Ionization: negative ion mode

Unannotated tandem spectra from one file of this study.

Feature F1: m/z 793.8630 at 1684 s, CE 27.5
strong (>30%): 112.9857 248.9604
medium (5-30%): 113.9890 180.9729 249.9633 316.9480 317.9516

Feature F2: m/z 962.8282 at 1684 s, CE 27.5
strong (>30%): 248.9601 316.9474
medium (5-30%): 180.9727 384.9345 452.9212 520.9086 588.8970 656.8881 724.8692 792.8519 860.8428

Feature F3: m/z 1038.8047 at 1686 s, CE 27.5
strong (>30%): 180.9731 248.9600 316.9480

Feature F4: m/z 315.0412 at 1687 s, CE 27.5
strong (>30%): 315.0411
medium (5-30%): 271.0520

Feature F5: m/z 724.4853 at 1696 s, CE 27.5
strong (>30%): 112.9857 248.9602
medium (5-30%): 180.9731 279.2327 316.9474

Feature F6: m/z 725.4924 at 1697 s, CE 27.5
strong (>30%): 112.9856 248.9602 279.2327 281.2484 316.9478
medium (5-30%): 152.9955 180.9730 280.2355 282.2517 384.9350

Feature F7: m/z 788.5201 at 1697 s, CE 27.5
strong (>30%): 98.3361 281.2489

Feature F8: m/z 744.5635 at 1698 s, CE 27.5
strong (>30%): 255.2328 281.2485

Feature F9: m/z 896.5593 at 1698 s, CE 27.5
strong (>30%): 98.3347 112.9856

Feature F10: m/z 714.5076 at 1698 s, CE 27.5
strong (>30%): 98.3350 255.2328 279.2328

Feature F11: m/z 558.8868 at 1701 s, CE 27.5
strong (>30%): 68.9069 98.3362 218.9497 286.9374

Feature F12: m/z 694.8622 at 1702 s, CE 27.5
strong (>30%): 68.9038 98.3351 218.9503 286.9378

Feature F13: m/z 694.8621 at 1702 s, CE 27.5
strong (>30%): 68.8851 68.9697 218.9498

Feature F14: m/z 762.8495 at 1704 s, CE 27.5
strong (>30%): 68.8786

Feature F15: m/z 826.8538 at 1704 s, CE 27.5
strong (>30%): 255.2328 303.2327 766.5388 767.5419
medium (5-30%): 248.9605 256.2365 259.2419 304.2361 316.9488 480.3093
weak (<5%): 168.0429 180.9724 224.0695 279.2325 384.9344

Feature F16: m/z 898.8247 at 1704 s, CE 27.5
strong (>30%): 286.9374 354.9243 422.9124 490.8984 558.8862

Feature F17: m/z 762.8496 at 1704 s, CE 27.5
strong (>30%): 68.9284

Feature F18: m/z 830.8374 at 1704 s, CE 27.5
strong (>30%): 68.9044 69.2621 98.3340

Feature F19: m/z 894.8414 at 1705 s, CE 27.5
strong (>30%): 248.9597 316.9469
medium (5-30%): 180.9730

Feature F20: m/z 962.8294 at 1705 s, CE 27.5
strong (>30%): 180.9728 248.9598 316.9467 452.9224

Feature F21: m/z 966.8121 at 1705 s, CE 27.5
strong (>30%): 286.9378 354.9246 490.8983 558.8858

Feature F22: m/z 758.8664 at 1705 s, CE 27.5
strong (>30%): 112.9856 248.9603
medium (5-30%): 180.9726 316.9475 384.9342

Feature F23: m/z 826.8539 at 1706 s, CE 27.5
strong (>30%): 112.9856 180.9728 248.9602 255.2324 303.2335 316.9480 384.9347
medium (5-30%): 452.9225

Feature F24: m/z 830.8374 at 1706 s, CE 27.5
strong (>30%): 68.9076

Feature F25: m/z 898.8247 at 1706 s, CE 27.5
strong (>30%): 69.0028

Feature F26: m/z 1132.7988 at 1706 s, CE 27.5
strong (>30%): 248.9597 316.9477 452.9225

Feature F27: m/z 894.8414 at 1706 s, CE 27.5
strong (>30%): 248.9600 316.9476 384.9356
medium (5-30%): 180.9731 452.9225

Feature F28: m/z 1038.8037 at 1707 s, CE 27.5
strong (>30%): 248.9606

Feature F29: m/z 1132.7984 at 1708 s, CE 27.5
strong (>30%): 248.9601 316.9475 384.9331 520.9096

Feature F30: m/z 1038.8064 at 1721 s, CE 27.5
strong (>30%): 248.9604

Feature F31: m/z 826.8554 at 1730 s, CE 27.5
strong (>30%): 98.3353 112.9855

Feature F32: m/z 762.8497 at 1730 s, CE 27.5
strong (>30%): 255.2331 283.2427
